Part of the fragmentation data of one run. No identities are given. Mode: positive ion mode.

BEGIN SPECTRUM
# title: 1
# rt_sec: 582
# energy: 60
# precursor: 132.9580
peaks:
56.942, 5
58.998, 1
59.930, 2
68.982, 17
72.937, 4
77.008, 2
86.993, 53
90.948, 3
91.024, 5
101.008, 3
104.964, 2
105.003, 100
105.070, 1
109.035, 2
118.967, 2
119.019, 28
122.974, 1
123.014, 22
128.019, 1
END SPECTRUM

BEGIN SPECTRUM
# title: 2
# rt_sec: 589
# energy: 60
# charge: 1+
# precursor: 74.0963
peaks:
56.050, 1
74.096, 100
END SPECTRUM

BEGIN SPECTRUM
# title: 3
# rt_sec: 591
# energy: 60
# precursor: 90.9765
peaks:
59.049, 88
61.028, 49
62.982, 100
65.039, 64
END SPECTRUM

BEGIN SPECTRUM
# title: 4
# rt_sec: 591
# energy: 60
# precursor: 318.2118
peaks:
55.055, 4
57.070, 9
60.044, 9
60.081, 4
91.054, 8
116.053, 4
156.125, 6
175.960, 5
318.211, 100
END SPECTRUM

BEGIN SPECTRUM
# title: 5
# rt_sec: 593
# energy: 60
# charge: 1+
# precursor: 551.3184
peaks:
83.010, 1
111.042, 1
137.829, 1
141.016, 2
170.055, 1
229.069, 1
231.085, 1
507.292, 1
551.319, 100
END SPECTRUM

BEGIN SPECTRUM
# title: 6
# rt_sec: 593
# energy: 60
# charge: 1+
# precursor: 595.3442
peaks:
83.010, 1
111.042, 1
126.029, 1
148.835, 2
155.068, 1
185.042, 1
275.111, 1
595.346, 100
END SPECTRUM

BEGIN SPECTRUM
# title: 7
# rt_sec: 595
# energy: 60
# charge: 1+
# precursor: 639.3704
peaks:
71.037, 3
71.042, 3
83.010, 1
111.042, 1
126.029, 1
127.037, 1
141.016, 1
159.841, 1
199.096, 1
213.074, 1
229.069, 1
301.128, 1
317.122, 1
361.235, 1
581.363, 1
639.372, 100
END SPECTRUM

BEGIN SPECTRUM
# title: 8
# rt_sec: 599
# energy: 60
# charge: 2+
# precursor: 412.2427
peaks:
83.011, 2
89.050, 2
89.056, 4
111.042, 4
112.049, 2
127.036, 2
139.072, 1
155.068, 3
171.062, 2
199.095, 3
243.120, 3
271.152, 2
287.147, 2
303.142, 1
375.199, 2
391.194, 1
412.243, 50
463.250, 2
479.247, 1
551.305, 2
801.498, 100
802.501, 16
END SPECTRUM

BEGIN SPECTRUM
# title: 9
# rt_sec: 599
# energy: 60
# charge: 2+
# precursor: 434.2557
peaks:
83.010, 2
89.060, 4
91.054, 1
93.941, 2
93.948, 3
105.044, 1
111.042, 4
121.065, 3
147.358, 1
155.068, 4
171.063, 2
199.094, 3
243.120, 2
271.153, 2
287.147, 2
331.172, 2
419.226, 2
434.256, 100
507.277, 2
523.270, 2
845.524, 70
846.527, 11
END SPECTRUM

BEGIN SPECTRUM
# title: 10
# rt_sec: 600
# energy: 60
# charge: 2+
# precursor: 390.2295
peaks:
83.010, 3
84.159, 3
84.165, 3
91.459, 4
111.042, 5
112.050, 2
127.037, 3
142.061, 1
155.068, 5
156.076, 1
171.063, 3
199.095, 4
215.090, 2
227.127, 1
243.120, 3
271.153, 2
331.175, 2
390.230, 14
419.228, 2
523.274, 1
757.472, 100
758.474, 13
END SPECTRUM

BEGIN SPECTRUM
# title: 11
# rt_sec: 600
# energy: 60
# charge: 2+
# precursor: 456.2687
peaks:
73.028, 2
89.060, 3
91.054, 1
95.049, 2
98.833, 1
98.841, 1
111.041, 2
114.066, 1
121.065, 3
155.068, 2
171.063, 1
199.094, 2
243.121, 1
271.152, 1
287.147, 1
331.173, 1
375.198, 1
456.270, 100
463.254, 1
551.304, 1
889.550, 40
890.555, 7
END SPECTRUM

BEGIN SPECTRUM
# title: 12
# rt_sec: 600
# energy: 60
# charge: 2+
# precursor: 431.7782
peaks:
89.060, 26
91.054, 5
111.042, 6
118.078, 5
121.065, 12
133.086, 9
155.068, 4
199.094, 4
407.205, 7
451.232, 6
481.261, 7
525.288, 13
569.316, 9
625.393, 4
669.419, 12
713.447, 13
733.399, 100
734.400, 11
757.469, 5
801.498, 9
845.523, 42
846.529, 6
END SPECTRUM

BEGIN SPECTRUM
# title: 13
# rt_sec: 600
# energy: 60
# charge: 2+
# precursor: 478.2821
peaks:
73.028, 1
89.060, 2
91.054, 1
95.049, 1
111.042, 2
119.570, 2
121.065, 2
127.037, 1
133.086, 1
155.068, 1
171.062, 1
199.094, 2
243.121, 1
271.152, 1
287.147, 1
331.172, 1
419.227, 1
478.283, 100
595.332, 1
611.328, 1
933.576, 22
934.578, 4
END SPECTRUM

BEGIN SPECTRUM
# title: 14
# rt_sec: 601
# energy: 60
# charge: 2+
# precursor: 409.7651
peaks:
57.070, 92
89.060, 16
91.054, 5
91.464, 3
111.042, 7
121.065, 6
127.037, 5
133.086, 4
155.069, 4
199.094, 6
243.121, 4
287.147, 3
407.205, 4
481.262, 5
525.287, 5
625.394, 7
669.418, 8
689.373, 100
690.375, 12
713.442, 4
801.498, 75
802.508, 12
END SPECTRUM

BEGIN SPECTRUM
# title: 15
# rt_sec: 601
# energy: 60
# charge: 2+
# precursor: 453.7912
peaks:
87.044, 6
89.060, 37
91.054, 7
91.461, 9
93.070, 6
118.078, 6
121.065, 15
133.086, 11
155.068, 6
407.206, 10
451.229, 9
481.261, 7
525.291, 13
569.315, 15
613.342, 8
669.419, 10
713.444, 16
757.471, 17
777.425, 100
778.427, 14
845.526, 19
889.550, 32
END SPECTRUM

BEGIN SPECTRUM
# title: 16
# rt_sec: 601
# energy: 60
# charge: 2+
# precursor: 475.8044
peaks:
89.060, 54
91.054, 12
95.049, 8
111.042, 9
121.065, 18
133.086, 17
177.112, 8
233.190, 9
407.204, 12
451.233, 10
495.256, 10
525.286, 9
569.316, 17
613.341, 19
657.368, 12
713.449, 13
757.468, 19
801.499, 17
821.451, 100
822.458, 10
889.546, 11
933.572, 20
END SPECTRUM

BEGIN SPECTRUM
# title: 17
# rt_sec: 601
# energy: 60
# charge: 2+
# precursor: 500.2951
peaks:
89.060, 1
108.617, 1
111.042, 2
121.065, 1
125.073, 2
127.036, 1
133.086, 1
155.068, 1
199.094, 1
243.121, 1
271.152, 1
287.148, 1
331.173, 1
375.199, 1
463.250, 1
479.246, 1
500.296, 100
507.278, 1
551.304, 1
611.322, 1
977.602, 16
978.605, 3
END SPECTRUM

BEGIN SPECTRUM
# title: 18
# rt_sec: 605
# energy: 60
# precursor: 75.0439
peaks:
75.044, 100
75.100, 33
END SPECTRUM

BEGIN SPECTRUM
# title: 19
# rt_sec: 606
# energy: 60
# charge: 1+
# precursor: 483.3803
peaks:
53.706, 3
53.709, 3
120.844, 1
483.382, 100
END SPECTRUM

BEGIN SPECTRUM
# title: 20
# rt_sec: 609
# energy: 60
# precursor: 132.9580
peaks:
56.942, 4
58.998, 1
59.930, 2
68.982, 20
70.998, 1
72.937, 4
73.013, 1
77.008, 2
86.993, 63
90.948, 2
91.024, 4
101.008, 3
104.964, 2
105.003, 100
109.035, 3
118.967, 1
119.019, 27
123.014, 21
128.019, 1
END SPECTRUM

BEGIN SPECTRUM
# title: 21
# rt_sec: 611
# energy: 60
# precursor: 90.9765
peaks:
59.049, 96
62.982, 100
65.039, 51
END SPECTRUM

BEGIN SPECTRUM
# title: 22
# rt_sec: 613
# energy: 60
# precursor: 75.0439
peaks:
74.988, 1
75.044, 100
75.100, 32
END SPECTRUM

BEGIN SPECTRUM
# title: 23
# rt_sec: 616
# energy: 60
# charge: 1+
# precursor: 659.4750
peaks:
73.271, 3
73.276, 4
164.867, 1
205.069, 1
659.476, 100
END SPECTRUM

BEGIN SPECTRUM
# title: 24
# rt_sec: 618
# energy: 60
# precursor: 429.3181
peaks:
107.329, 2
429.319, 100
END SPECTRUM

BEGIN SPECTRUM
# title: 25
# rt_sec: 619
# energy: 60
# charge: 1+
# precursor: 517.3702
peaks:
90.977, 1
264.230, 1
429.369, 1
517.372, 100
END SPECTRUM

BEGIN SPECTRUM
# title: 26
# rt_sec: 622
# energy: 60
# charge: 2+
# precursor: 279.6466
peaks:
56.965, 82
67.054, 56
81.070, 48
86.096, 71
95.086, 27
104.107, 96
125.000, 29
129.524, 44
131.002, 35
138.530, 99
148.532, 25
149.012, 21
149.024, 62
150.027, 20
154.942, 33
157.538, 100
166.543, 37
172.952, 39
184.074, 63
198.968, 22
240.100, 22
319.194, 25
END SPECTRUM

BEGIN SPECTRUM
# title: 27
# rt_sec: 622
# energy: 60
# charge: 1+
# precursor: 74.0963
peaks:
56.058, 1
74.096, 100
END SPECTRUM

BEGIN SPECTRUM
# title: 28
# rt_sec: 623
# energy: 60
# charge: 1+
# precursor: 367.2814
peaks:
50.930, 1
57.070, 1
67.054, 2
69.070, 1
81.070, 2
84.960, 1
91.054, 3
95.086, 1
101.856, 1
113.933, 1
139.824, 1
139.902, 1
163.923, 1
367.282, 100
END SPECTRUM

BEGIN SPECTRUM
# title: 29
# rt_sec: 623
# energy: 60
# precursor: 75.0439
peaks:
74.988, 1
75.044, 100
75.100, 23
END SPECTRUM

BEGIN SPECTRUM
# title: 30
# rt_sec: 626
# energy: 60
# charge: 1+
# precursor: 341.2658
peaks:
90.977, 1
341.267, 100
END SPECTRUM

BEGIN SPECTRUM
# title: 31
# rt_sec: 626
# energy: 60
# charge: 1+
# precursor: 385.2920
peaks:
67.054, 1
81.070, 1
385.293, 100
END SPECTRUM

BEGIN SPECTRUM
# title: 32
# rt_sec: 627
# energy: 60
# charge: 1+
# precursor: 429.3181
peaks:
50.903, 1
55.001, 1
56.965, 1
69.070, 1
71.086, 1
84.960, 2
97.111, 1
97.117, 1
102.970, 1
156.954, 1
185.878, 1
229.087, 1
242.893, 1
265.906, 1
379.212, 1
429.319, 100
END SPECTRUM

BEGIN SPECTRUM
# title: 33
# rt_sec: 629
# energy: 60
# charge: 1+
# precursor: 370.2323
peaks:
60.081, 1
90.977, 100
100.086, 1
291.692, 1
302.246, 42
329.271, 1
END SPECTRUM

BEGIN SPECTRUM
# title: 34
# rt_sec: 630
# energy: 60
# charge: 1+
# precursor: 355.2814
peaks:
355.191, 1
355.210, 1
355.282, 100
355.373, 1
END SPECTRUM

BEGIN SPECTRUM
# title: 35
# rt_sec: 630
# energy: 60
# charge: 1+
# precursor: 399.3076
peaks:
99.826, 2
399.309, 100
END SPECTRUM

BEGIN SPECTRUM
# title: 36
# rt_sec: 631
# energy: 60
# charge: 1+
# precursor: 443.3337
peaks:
261.131, 1
443.335, 100
END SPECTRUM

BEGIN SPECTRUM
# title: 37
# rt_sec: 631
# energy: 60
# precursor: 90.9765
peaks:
59.049, 99
62.982, 100
65.039, 38
90.977, 22
END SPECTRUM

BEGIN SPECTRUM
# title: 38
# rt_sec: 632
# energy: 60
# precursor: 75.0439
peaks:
75.044, 100
75.100, 24
END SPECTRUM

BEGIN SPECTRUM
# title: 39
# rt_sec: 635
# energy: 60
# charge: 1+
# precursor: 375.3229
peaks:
90.977, 1
189.225, 1
215.937, 1
375.324, 100
END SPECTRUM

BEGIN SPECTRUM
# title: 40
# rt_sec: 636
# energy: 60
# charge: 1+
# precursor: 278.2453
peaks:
74.066, 20
79.054, 33
80.948, 25
81.070, 28
95.086, 29
195.772, 28
220.762, 27
242.278, 30
278.248, 100
END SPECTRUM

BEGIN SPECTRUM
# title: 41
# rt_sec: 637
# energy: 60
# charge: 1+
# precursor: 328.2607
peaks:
56.965, 6
57.070, 7
72.044, 5
81.070, 10
83.085, 6
95.086, 9
105.958, 7
106.009, 6
176.868, 9
198.215, 7
328.262, 100
END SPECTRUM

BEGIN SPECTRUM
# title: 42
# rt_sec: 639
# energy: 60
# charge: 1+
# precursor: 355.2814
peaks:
57.070, 1
67.054, 1
69.070, 1
81.070, 1
95.086, 1
327.196, 1
355.282, 100
END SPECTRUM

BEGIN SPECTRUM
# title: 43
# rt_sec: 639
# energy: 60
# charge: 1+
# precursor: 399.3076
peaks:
55.054, 1
57.070, 1
67.054, 1
69.070, 1
81.070, 1
83.960, 1
84.960, 2
149.024, 1
224.190, 1
296.296, 1
321.175, 1
323.191, 1
399.309, 100
END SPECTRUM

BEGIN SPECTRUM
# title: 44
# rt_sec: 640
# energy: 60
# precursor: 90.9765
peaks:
59.049, 61
62.982, 100
65.039, 18
90.977, 17
END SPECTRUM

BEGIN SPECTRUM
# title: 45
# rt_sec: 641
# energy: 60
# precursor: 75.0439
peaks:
74.988, 1
75.044, 100
75.100, 29
END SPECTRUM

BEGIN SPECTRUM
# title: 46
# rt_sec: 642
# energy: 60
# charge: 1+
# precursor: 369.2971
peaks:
88.076, 1
369.298, 100
END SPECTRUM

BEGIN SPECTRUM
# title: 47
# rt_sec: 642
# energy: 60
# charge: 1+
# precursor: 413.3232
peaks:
189.016, 1
301.142, 2
413.324, 100
END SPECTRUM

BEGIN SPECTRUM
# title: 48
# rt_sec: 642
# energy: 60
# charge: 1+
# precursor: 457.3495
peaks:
50.814, 3
50.817, 3
114.337, 2
457.350, 100
END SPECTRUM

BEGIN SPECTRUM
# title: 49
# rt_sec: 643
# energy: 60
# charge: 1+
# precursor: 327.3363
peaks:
55.054, 45
57.070, 90
67.054, 65
69.070, 94
81.070, 100
83.085, 42
95.086, 53
179.029, 32
197.022, 32
241.957, 40
END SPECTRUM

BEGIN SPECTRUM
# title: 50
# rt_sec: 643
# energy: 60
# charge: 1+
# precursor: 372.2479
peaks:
90.977, 100
91.460, 1
304.261, 7
END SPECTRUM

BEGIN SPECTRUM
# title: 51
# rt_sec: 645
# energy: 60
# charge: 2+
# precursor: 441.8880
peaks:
67.054, 3
69.070, 2
81.070, 3
90.977, 5
151.718, 2
160.618, 4
169.622, 17
170.126, 2
176.985, 2
178.627, 21
184.065, 2
185.635, 4
187.633, 5
202.073, 2
237.190, 2
254.369, 2
301.253, 100
301.755, 15
304.260, 3
322.215, 5
340.225, 10
389.851, 2
END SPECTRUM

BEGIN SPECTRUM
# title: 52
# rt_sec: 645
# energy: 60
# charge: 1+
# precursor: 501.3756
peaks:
55.706, 2
55.709, 3
90.977, 1
125.343, 1
501.377, 100
END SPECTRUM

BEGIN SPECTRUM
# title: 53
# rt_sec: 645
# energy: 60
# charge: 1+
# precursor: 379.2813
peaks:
69.070, 4
81.070, 6
86.037, 3
90.977, 5
105.070, 12
146.167, 3
183.100, 4
218.926, 4
305.851, 5
379.283, 100
END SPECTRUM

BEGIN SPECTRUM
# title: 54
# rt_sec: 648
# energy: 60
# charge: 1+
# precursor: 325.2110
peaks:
50.896, 1
55.054, 1
56.965, 2
67.054, 2
69.070, 2
84.960, 5
91.054, 3
93.037, 3
109.102, 2
164.109, 2
264.184, 2
266.314, 2
325.212, 100
END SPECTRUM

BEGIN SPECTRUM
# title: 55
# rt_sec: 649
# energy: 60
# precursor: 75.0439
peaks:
74.988, 1
75.044, 100
75.100, 29
END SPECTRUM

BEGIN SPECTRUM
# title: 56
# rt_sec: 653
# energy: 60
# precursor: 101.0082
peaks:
59.049, 100
69.070, 28
END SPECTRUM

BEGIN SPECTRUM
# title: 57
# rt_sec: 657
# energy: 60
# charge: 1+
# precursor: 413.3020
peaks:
51.029, 1
56.965, 1
81.070, 1
171.005, 5
189.016, 8
301.110, 1
301.141, 14
413.304, 100
END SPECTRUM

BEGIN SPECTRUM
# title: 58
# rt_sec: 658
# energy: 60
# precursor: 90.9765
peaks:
59.049, 41
62.982, 100
90.977, 17
END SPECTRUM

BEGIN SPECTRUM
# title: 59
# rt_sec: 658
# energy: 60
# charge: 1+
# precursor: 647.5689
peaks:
71.948, 3
71.953, 4
161.891, 2
647.570, 100
END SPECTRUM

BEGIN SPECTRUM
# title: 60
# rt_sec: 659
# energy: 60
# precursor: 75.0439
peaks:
74.988, 1
75.044, 100
75.100, 28
END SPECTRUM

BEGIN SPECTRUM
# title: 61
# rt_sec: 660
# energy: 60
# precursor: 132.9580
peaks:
56.942, 3
58.998, 1
59.930, 2
68.982, 23
70.998, 1
72.937, 2
77.008, 2
86.993, 65
90.948, 2
91.024, 6
101.008, 4
105.003, 100
109.035, 2
118.967, 2
119.019, 31
123.014, 19
128.019, 1
END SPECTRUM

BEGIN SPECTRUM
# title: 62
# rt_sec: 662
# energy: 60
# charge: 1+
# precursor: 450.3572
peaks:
60.081, 100
END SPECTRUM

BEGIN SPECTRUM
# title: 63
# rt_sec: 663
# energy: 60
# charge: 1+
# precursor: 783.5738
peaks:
171.005, 2
189.016, 3
281.172, 4
301.141, 13
393.298, 100
413.267, 49
END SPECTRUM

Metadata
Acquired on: Thermo Q Exactive Orbitrap
Sample: method: positive mode, data-dependent top5 MS2; run type: pooled QC; chromatography: Reversed phase; ACQUITY UPLC BEH C18 (100 x 2.1mm,1.7um); material: Plant
Project: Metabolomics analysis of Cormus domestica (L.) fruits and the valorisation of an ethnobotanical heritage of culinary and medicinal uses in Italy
